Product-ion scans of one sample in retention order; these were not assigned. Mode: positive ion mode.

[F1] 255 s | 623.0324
269.9385 : 6
287.9477 : 5
289.9415 : 7
290.9303 : 5
331.9533 : 15
351.9557 : 8
353.9549 : 6
393.9664 : 23
413.9737 : 16
415.9717 : 16
455.9886 : 25
457.9827 : 7
475.9931 : 22
477.9902 : 38
540.0054 : 100
541.0104 : 12
558.0174 : 32
623.0313 : 94

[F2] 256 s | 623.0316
125.9918 : 6
289.9449 : 8
331.9525 : 15
351.9608 : 9
353.9538 : 7
393.9705 : 26
395.9628 : 6
413.9747 : 12
415.9716 : 15
455.9861 : 23
457.9794 : 7
475.9908 : 26
477.9890 : 44
540.0042 : 100
541.0027 : 11
558.0136 : 36
559.0145 : 6
623.0321 : 97

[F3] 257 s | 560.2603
125.0163 : 2
205.9849 : 2
278.0952 : 2
281.1484 : 2
307.1710 : 2
333.1139 : 2
337.2529 : 3
388.1776 : 2
445.2009 : 2
500.1979 : 2
504.2148 : 2
504.2691 : 4
524.2196 : 3
554.2002 : 2
557.2229 : 2
558.2501 : 5
558.2936 : 2
560.2668 : 100

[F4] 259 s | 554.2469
148.0072 : 4
184.0665 : 3
237.1643 : 1
395.2538 : 2
413.2650 : 2
484.2495 : 2
500.1493 : 1
500.2074 : 3
502.2599 : 3
503.2619 : 1
518.2392 : 3
519.2373 : 1
520.2651 : 2
536.2300 : 10
537.2418 : 4
538.2418 : 2
552.2247 : 1
554.2481 : 100

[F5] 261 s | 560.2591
109.0994 : 3
133.1028 : 3
147.1162 : 3
159.1198 : 4
160.1177 : 3
161.1379 : 5
185.1327 : 3
187.1513 : 4
211.1393 : 3
212.1577 : 3
213.1615 : 4
235.1241 : 4
250.0828 : 3
504.3150 : 5
524.2351 : 3
541.2404 : 3
558.2414 : 9
560.2628 : 100

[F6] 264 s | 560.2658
126.0219 : 6
140.0748 : 7
169.9828 : 10
179.1493 : 9
187.1426 : 6
199.1193 : 7
237.1448 : 6
253.2090 : 7
254.2009 : 7
351.3072 : 6
379.2866 : 8
381.2594 : 5
436.2889 : 5
436.3367 : 6
504.2816 : 6
524.2238 : 6
558.2325 : 9
560.2621 : 100

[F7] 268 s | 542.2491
114.0578 : 6
136.9982 : 6
159.0863 : 7
159.1152 : 6
176.1087 : 6
189.1075 : 6
224.0706 : 6
226.1682 : 6
250.0852 : 6
253.2011 : 7
266.1713 : 6
269.1955 : 9
286.1537 : 6
357.1622 : 8
410.2331 : 6
480.4903 : 7
539.2049 : 6
542.2552 : 100

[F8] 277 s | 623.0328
287.9452 : 5
289.9446 : 8
290.9286 : 5
291.9389 : 5
331.9529 : 11
351.9594 : 9
393.9702 : 22
413.9767 : 14
415.9736 : 14
455.9886 : 20
457.9837 : 7
475.9929 : 24
477.9891 : 43
478.9850 : 5
540.0065 : 99
541.0068 : 12
558.0181 : 37
623.0303 : 100

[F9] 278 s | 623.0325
287.9494 : 5
289.9418 : 7
331.9530 : 12
351.9579 : 8
353.9493 : 5
393.9689 : 25
413.9772 : 14
415.9698 : 14
455.9868 : 19
457.9823 : 5
475.9921 : 22
477.9918 : 37
478.9866 : 5
540.0058 : 100
541.0118 : 11
558.0179 : 34
559.0166 : 4
623.0314 : 93

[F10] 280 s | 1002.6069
339.2660 : 3
464.2811 : 100
465.2847 : 33
466.2825 : 10
482.2910 : 13
483.2954 : 5
500.3015 : 3

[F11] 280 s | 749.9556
201.1627 : 3
339.2675 : 4
464.2814 : 100
465.2841 : 31
466.2825 : 9
482.2924 : 12
483.2931 : 4
500.2990 : 2

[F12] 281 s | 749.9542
201.1645 : 3
339.2651 : 4
464.2809 : 100
465.2849 : 30
466.2831 : 10
482.2926 : 12
483.2936 : 3

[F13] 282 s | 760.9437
148.0018 : 4
339.2614 : 4
464.2812 : 100
465.2851 : 21
466.2856 : 9
467.2935 : 3
482.2882 : 12
483.2923 : 4
486.2666 : 23
487.2647 : 9
500.3094 : 3
504.2778 : 29
505.2760 : 13
506.2807 : 3
522.1776 : 4
522.2862 : 65
523.2861 : 15
524.2807 : 7

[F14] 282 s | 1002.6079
339.2671 : 3
464.2813 : 100
465.2850 : 33
466.2831 : 10
467.2829 : 2
482.2929 : 11
483.2942 : 4
500.3018 : 2

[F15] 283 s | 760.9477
148.0046 : 9
201.1593 : 4
208.0634 : 3
464.2823 : 100
465.2841 : 30
466.2404 : 4
466.2787 : 7
482.2915 : 12
483.2687 : 3
483.3004 : 5
486.2647 : 26
487.2702 : 9
504.2773 : 25
505.2821 : 11
506.2787 : 3
522.2838 : 62
523.2922 : 21
524.2879 : 9

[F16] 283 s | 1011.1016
464.1752 : 4
464.2827 : 100
465.2874 : 27
466.2820 : 12
482.2944 : 38
483.2941 : 9
484.2930 : 5
486.2543 : 5
500.3021 : 19
501.3060 : 8
504.2736 : 12
505.2687 : 3
522.1467 : 4
522.2861 : 99
523.2827 : 29
524.2853 : 9
999.6069 : 8
1000.6181 : 5

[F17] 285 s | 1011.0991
464.2823 : 100
465.2288 : 7
465.2839 : 39
482.2144 : 5
482.2932 : 43
483.2997 : 5
485.2986 : 5
486.2471 : 8
500.2702 : 7
500.3098 : 13
504.2751 : 18
505.2748 : 5
513.2833 : 5
522.2866 : 87
523.2878 : 34
524.2618 : 14
999.5822 : 8
1000.6102 : 6

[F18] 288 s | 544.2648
126.0217 : 3
148.0042 : 2
193.1250 : 2
213.1561 : 2
215.1779 : 2
299.0783 : 1
300.2248 : 1
376.1237 : 1
490.2649 : 1
502.2518 : 2
526.2526 : 2
528.1567 : 1
541.2372 : 2
542.2313 : 3
544.2669 : 100

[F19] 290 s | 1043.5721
464.2661 : 33
465.2658 : 10
486.2674 : 11
487.2769 : 11
504.2809 : 13
522.2853 : 27
522.3341 : 12
523.2673 : 13
523.3121 : 11
524.2688 : 9
542.2704 : 8
544.2641 : 100
545.1858 : 12
545.2774 : 36
546.2575 : 6
546.2822 : 8
547.2456 : 11
602.2964 : 8

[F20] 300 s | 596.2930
148.0023 : 5
238.0073 : 5
252.1660 : 3
255.9715 : 3
256.0146 : 17
274.0295 : 4
522.2095 : 4
522.2551 : 4
540.2389 : 5
540.2729 : 3
544.3171 : 3
561.2639 : 4
576.2592 : 4
578.2794 : 18
579.2832 : 5
594.2419 : 4
594.2836 : 6
596.2914 : 100

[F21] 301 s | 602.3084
169.9884 : 3
187.1207 : 2
191.0303 : 2
201.1662 : 3
217.1582 : 2
226.0075 : 9
319.2359 : 2
375.2300 : 3
419.1283 : 2
426.0463 : 2
462.2338 : 2
544.1920 : 2
544.2774 : 5
545.2635 : 3
576.2584 : 3
600.1011 : 2
600.2803 : 10
602.3107 : 100

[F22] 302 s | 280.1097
99.0417 : 4
121.0316 : 9
123.1161 : 4
125.0172 : 14
133.1001 : 6
135.1136 : 11
149.0234 : 100
150.0330 : 9
151.0182 : 4
155.0921 : 6
156.0921 : 10
163.0200 : 7
191.0599 : 4
191.0805 : 6
205.0969 : 4
233.1104 : 4
233.1327 : 5

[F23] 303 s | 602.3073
113.0204 : 2
191.0705 : 3
192.0046 : 3
195.9760 : 4
216.9697 : 2
226.0099 : 9
422.2872 : 2
480.3120 : 3
483.9136 : 2
502.3701 : 2
544.2640 : 3
545.2363 : 3
599.2860 : 2
600.1019 : 2
600.1534 : 3
600.2917 : 100
600.5766 : 3
602.3082 : 53

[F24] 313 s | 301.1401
106.0566 : 45
106.0768 : 47
129.0593 : 66
143.0831 : 57
144.0930 : 39
144.9969 : 36
157.0978 : 55
240.2747 : 40
276.0946 : 36
284.2927 : 100
285.2739 : 51

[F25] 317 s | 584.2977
121.0984 : 11
145.1026 : 8
148.0025 : 11
184.0764 : 10
375.0859 : 8
437.3050 : 10
447.1237 : 9
545.2896 : 24
546.2769 : 12
558.0142 : 8
563.2875 : 33
567.2919 : 9
568.3011 : 14
580.2492 : 10
580.2963 : 26
581.2886 : 77
582.3076 : 100
584.2938 : 75

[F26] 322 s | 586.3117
128.0524 : 1
169.0716 : 1
184.0556 : 2
186.0857 : 1
283.2354 : 1
421.0843 : 1
548.2906 : 2
549.2167 : 2
549.2628 : 1
557.9973 : 1
565.2998 : 3
566.2961 : 2
568.3014 : 5
580.3001 : 1
583.3071 : 4
584.2437 : 3
584.2973 : 6
586.3105 : 100

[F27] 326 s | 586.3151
184.0691 : 2
206.0728 : 1
301.1253 : 1
402.1710 : 1
423.4445 : 1
482.3782 : 1
544.2344 : 1
550.2999 : 1
563.3073 : 1
566.2927 : 1
568.2931 : 1
569.2719 : 1
569.3193 : 2
580.2897 : 1
584.2330 : 1
584.3011 : 7
586.3135 : 100

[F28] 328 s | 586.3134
124.1091 : 1
140.0708 : 1
149.0199 : 1
166.0467 : 1
169.0638 : 1
184.0716 : 1
371.9814 : 1
417.7585 : 1
530.2299 : 1
550.3028 : 1
552.2514 : 1
552.2975 : 1
566.2904 : 1
568.3047 : 3
580.3052 : 1
584.2970 : 7
586.3145 : 100

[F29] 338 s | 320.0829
121.0641 : 3
166.0612 : 5
167.0687 : 4
169.0881 : 3
176.9940 : 3
180.0804 : 4
208.0717 : 4
209.0762 : 4
243.0924 : 8
256.0959 : 3
256.1155 : 4
257.0989 : 4
289.1440 : 4
292.0874 : 5
320.0819 : 100

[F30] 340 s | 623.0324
287.9478 : 6
289.9469 : 9
290.9258 : 6
291.9391 : 8
329.9585 : 7
331.9558 : 16
393.9726 : 26
395.9709 : 6
413.9750 : 19
415.9677 : 17
455.9865 : 24
457.9871 : 10
475.9912 : 23
477.9905 : 39
540.0082 : 100
541.0059 : 11
558.0211 : 37
623.0309 : 88

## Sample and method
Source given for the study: animalia
MS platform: maXis
Preparation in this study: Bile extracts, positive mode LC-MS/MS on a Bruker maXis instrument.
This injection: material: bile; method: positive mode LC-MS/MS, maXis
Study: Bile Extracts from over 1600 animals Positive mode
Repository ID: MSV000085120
